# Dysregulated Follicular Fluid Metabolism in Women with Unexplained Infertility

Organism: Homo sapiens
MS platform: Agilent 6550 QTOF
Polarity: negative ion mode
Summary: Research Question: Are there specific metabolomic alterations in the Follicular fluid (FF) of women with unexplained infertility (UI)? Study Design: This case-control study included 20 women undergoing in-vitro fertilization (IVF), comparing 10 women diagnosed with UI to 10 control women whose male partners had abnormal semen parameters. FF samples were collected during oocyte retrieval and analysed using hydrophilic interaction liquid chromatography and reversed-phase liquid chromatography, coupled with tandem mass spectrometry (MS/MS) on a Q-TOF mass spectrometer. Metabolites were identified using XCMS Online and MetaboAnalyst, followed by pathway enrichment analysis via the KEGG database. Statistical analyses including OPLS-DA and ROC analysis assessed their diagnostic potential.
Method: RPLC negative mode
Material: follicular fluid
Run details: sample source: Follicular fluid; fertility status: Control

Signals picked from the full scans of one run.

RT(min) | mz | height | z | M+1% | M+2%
18.63 | 348.8805 | 7.4e2 | - | - | -
18.65 | 208.9286 | 9.1e2 | - | - | -
18.65 | 258.9153 | 7.8e2 | - | - | -
18.69 | 140.9137 | 1.0e3 | - | - | -
18.69 | 256.7614 | 9.9e2 | - | - | -
18.69 | 256.9495 | 5.3e2 | - | - | -
18.69 | 150.9437 | 4.8e2 | - | - | -
18.69 | 135.8926 | 4.2e2 | - | - | -
18.71 | 158.9168 | 9.5e2 | - | - | -
18.71 | 268.9075 | 7.1e2 | - | - | -
18.71 | 236.9236 | 6.5e2 | - | - | -
18.71 | 216.9135 | 6.2e2 | - | - | -
18.71 | 209.8284 | 5.3e2 | - | - | -
18.71 | 190.8879 | 5.1e2 | - | - | -
18.71 | 181.8914 | 4.3e2 | - | - | -
18.71 | 155.9016 | 3.5e2 | - | - | -
18.71 | 271.9043 | 3.4e2 | - | - | -
18.71 | 212.9907 | 2.9e2 | - | - | -
18.72 | 216.9161 | 7.7e2 | - | - | -
18.72 | 286.8728 | 7.2e2 | - | - | -
18.72 | 162.9955 | 5.7e2 | - | - | -
18.72 | 278.9351 | 4.9e2 | - | - | -
18.72 | 212.8521 | 4.8e2 | - | - | -
18.72 | 200.9535 | 4.3e2 | - | - | -
18.72 | 142.9108 | 3.8e2 | - | - | -
18.76 | 222.8383 | 9.5e2 | - | - | -
18.76 | 250.8966 | 7.2e2 | - | - | -
18.76 | 140.9505 | 6.2e2 | - | - | -
18.76 | 279.8509 | 5.1e2 | - | - | -
18.76 | 136.8594 | 4.4e2 | - | - | -
18.76 | 244.9824 | 3.6e2 | - | - | -
18.77 | 260.7806 | 8.3e2 | - | - | -
18.77 | 266.7882 | 6.2e2 | - | - | -
18.77 | 215.0022 | 5.5e2 | - | - | -
18.77 | 214.8500 | 5.2e2 | - | - | -
18.77 | 180.8540 | 4.1e2 | - | - | -
18.77 | 314.8733 | 3.8e2 | - | - | -
18.77 | 176.9926 | 3.7e2 | - | - | -
18.79 | 218.9254 | 1.2e3 | - | - | -
18.79 | 230.9816 | 8.6e2 | - | - | -
